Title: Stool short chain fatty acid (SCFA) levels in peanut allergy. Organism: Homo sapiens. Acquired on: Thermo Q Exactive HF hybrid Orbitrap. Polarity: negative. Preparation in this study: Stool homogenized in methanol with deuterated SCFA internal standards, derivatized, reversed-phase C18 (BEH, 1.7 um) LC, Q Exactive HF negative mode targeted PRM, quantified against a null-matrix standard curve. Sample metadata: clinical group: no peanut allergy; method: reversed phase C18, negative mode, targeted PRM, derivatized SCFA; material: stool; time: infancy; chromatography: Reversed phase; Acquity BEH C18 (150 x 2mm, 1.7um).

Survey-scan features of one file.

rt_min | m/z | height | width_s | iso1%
4.05 | 281.9144 | 1.9e4 | 9 | -
4.05 | 182.9209 | 1.8e4 | 7 | -
4.05 | 314.8743 | 1.7e4 | 2 | -
4.05 | 320.8912 | 1.7e4 | 6 | -
4.05 | 357.8390 | 1.6e4 | 5 | -
4.05 | 335.8622 | 1.5e4 | 2 | -
4.05 | 223.8478 | 1.5e4 | 3 | -
4.05 | 186.9334 | 1.3e4 | 3 | -
4.05 | 221.9467 | 1.1e4 | 6 | -
4.06 | 189.8506 | 2.3e4 | 3 | -
4.06 | 161.9128 | 2.2e4 | 4 | -
4.06 | 474.8344 | 2.1e4 | 3 | -
4.06 | 446.7667 | 2.0e4 | 4 | -
4.06 | 236.8873 | 1.9e4 | 5 | -
4.06 | 325.8444 | 1.8e4 | 5 | -
4.06 | 255.9142 | 1.8e4 | 6 | -
4.06 | 208.8246 | 1.8e4 | 4 | -
4.06 | 265.8512 | 1.7e4 | 26 | -
4.06 | 365.8149 | 1.7e4 | 3 | -
4.06 | 171.1020 | 1.7e4 | 10 | -
4.06 | 279.8613 | 1.5e4 | 2 | -
4.06 | 200.8804 | 1.5e4 | 8 | -
4.06 | 171.9463 | 1.4e4 | 4 | -
4.06 | 200.8898 | 1.4e4 | 13 | -
4.06 | 453.8215 | 1.2e4 | 4 | -
4.06 | 162.9328 | 1.1e4 | 2 | -
4.06 | 354.8290 | 1.0e4 | 2 | -
4.07 | 304.9166 | 2.0e4 | 3 | -
4.07 | 324.8825 | 1.9e4 | 14 | -
4.07 | 233.8818 | 1.8e4 | 5 | -
4.07 | 373.8485 | 1.7e4 | 3 | -
4.07 | 344.8517 | 1.7e4 | 3 | -
4.07 | 325.8681 | 1.6e4 | 8 | -
4.07 | 266.8826 | 1.4e4 | 7 | -
4.07 | 240.0626 | 1.2e4 | 6 | -
4.07 | 165.8937 | 1.2e4 | 3 | -
4.07 | 343.8938 | 1.1e4 | 6 | -
4.08 | 184.8968 | 2.3e4 | 9 | -
4.08 | 179.8918 | 2.0e4 | 5 | -
4.08 | 410.8429 | 2.0e4 | 5 | -
4.08 | 211.9142 | 1.9e4 | 9 | -
4.08 | 455.8218 | 1.8e4 | 8 | -
4.08 | 353.8554 | 1.8e4 | 3 | -
4.08 | 301.8241 | 1.7e4 | 8 | -
4.08 | 186.8922 | 1.6e4 | 7 | -
4.08 | 183.9126 | 1.5e4 | 13 | -
4.08 | 359.8394 | 1.4e4 | 8 | -
4.08 | 367.8155 | 1.3e4 | 12 | -
4.08 | 177.9404 | 1.3e4 | 17 | -
4.08 | 236.9550 | 1.3e4 | 6 | -
4.08 | 441.7869 | 1.2e4 | 7 | -
4.08 | 439.8148 | 1.1e4 | 4 | -
4.09 | 316.8491 | 1.4e4 | 13 | -
4.09 | 447.8274 | 1.3e4 | 5 | -
4.09 | 457.7883 | 1.3e4 | 3 | -
4.09 | 321.9119 | 1.1e4 | 20 | -
4.09 | 161.9249 | 1.0e4 | 4 | -
4.09 | 240.9029 | 9.5e3 | 3 | -
4.10 | 273.9236 | 2.1e4 | 19 | -
4.10 | 267.9090 | 2.0e4 | 59 | -
4.10 | 390.8751 | 2.0e4 | 7 | -
4.10 | 204.9366 | 1.9e4 | 9 | -
4.10 | 239.1287 | 1.8e4 | 16 | -
4.10 | 277.9068 | 1.6e4 | 10 | -
4.10 | 181.9314 | 1.5e4 | 10 | -
4.10 | 276.9866 | 1.5e4 | 8 | -
4.10 | 358.8106 | 1.3e4 | 15 | -
4.10 | 157.0862 | 1.1e4 | 23 | -
4.10 | 410.8129 | 1.7e4 | 19 | -
4.10 | 398.8870 | 1.5e4 | 16 | -
4.10 | 451.8087 | 1.4e4 | 6 | -
4.10 | 313.8498 | 1.4e4 | 8 | -
4.10 | 447.8142 | 1.4e4 | 8 | -
4.10 | 389.8300 | 1.4e4 | 6 | -
4.10 | 425.8455 | 1.3e4 | 3 | -
4.10 | 254.8803 | 1.3e4 | 3 | -
4.10 | 211.9079 | 1.3e4 | 2 | -
4.10 | 190.9491 | 1.1e4 | 2 | -
4.10 | 369.8116 | 1.1e4 | 3 | -
4.10 | 211.0973 | 8.6e3 | 3 | -
4.11 | 274.8592 | 2.0e4 | 9 | -
4.11 | 418.8463 | 1.9e4 | 12 | -
4.11 | 223.9020 | 1.7e4 | 9 | -
4.11 | 184.8893 | 1.6e4 | 25 | -
4.11 | 307.8613 | 1.5e4 | 6 | -
4.11 | 263.8896 | 1.1e4 | 5 | -
4.11 | 383.8575 | 1.8e4 | 9 | -
4.11 | 266.8730 | 1.6e4 | 9 | -
4.11 | 339.9120 | 1.6e4 | 6 | -
4.11 | 218.9632 | 1.3e4 | 9 | -
4.11 | 405.8767 | 1.0e4 | 5 | -
4.12 | 267.8872 | 2.3e4 | 20 | -
4.12 | 261.9199 | 2.1e4 | 12 | -
4.12 | 319.9839 | 2.0e4 | 38 | -
4.12 | 408.8480 | 1.9e4 | 6 | -
4.12 | 252.8835 | 1.9e4 | 11 | -
4.12 | 237.8975 | 1.9e4 | 12 | -
4.12 | 226.8999 | 1.1e4 | 6 | -
4.12 | 320.8711 | 9.9e3 | 4 | -
4.12 | 328.0377 | 1.4e4 | 7 | -
